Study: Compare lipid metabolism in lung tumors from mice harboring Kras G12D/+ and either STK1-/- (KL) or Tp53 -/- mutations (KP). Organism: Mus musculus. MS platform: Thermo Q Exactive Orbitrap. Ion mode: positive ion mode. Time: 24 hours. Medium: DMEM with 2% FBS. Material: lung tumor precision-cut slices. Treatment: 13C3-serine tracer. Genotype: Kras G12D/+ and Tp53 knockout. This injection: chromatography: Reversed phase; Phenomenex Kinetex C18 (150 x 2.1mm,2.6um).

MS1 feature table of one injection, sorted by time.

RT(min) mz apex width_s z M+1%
10.57 860.542 3.4e6 5 1 47
10.57 791.483 7.9e5 5 1 40
10.57 566.454 7.3e5 6 1 34
10.57 865.499 5.8e5 5 1 56
10.58 786.528 2.9e6 5 1 48
10.58 623.386 1.4e6 5 1 39
10.58 827.522 7.5e5 7 1 44
10.59 720.517 1.6e6 6 1 43
10.59 769.500 1.5e6 7 1 55
10.59 663.676 1.5e6 4 1 40
10.59 841.499 6.9e5 5 - -
10.59 664.602 5.8e5 28 1 56
10.60 777.506 5.0e6 5 1 35
10.60 836.543 2.8e6 5 1 53
10.60 759.496 2.4e6 5 1 49
10.60 647.503 2.0e6 10 1 52
10.60 817.499 2.0e6 5 1 52
10.60 849.755 1.1e6 30 - -
10.60 831.499 1.1e6 6 1 46
10.60 819.518 9.1e5 7 1 56
10.60 881.778 8.2e5 36 - -
10.60 561.487 6.9e5 6 1 38
10.61 812.543 5.2e6 6 1 51
10.61 795.517 3.6e6 6 1 50
10.61 809.517 3.2e6 7 1 45
10.61 843.515 1.4e6 11 1 56
10.61 846.745 1.4e6 31 - -
10.62 826.544 2.5e6 7 1 47
10.62 775.454 5.8e5 5 2 82
10.63 747.517 1.6e6 5 1 43
10.63 797.733 9.3e5 31 1 55
10.64 793.499 2.7e6 5 1 55
10.64 711.495 2.0e6 5 1 32
10.64 729.506 1.7e6 5 1 48
10.64 921.731 1.0e6 20 1 65
10.65 700.491 3.6e6 7 1 39
10.65 926.574 2.4e6 6 1 45
10.66 884.565 6.7e5 4 1 51
10.67 904.581 8.0e5 4 1 23
10.67 952.574 6.8e5 5 1 55
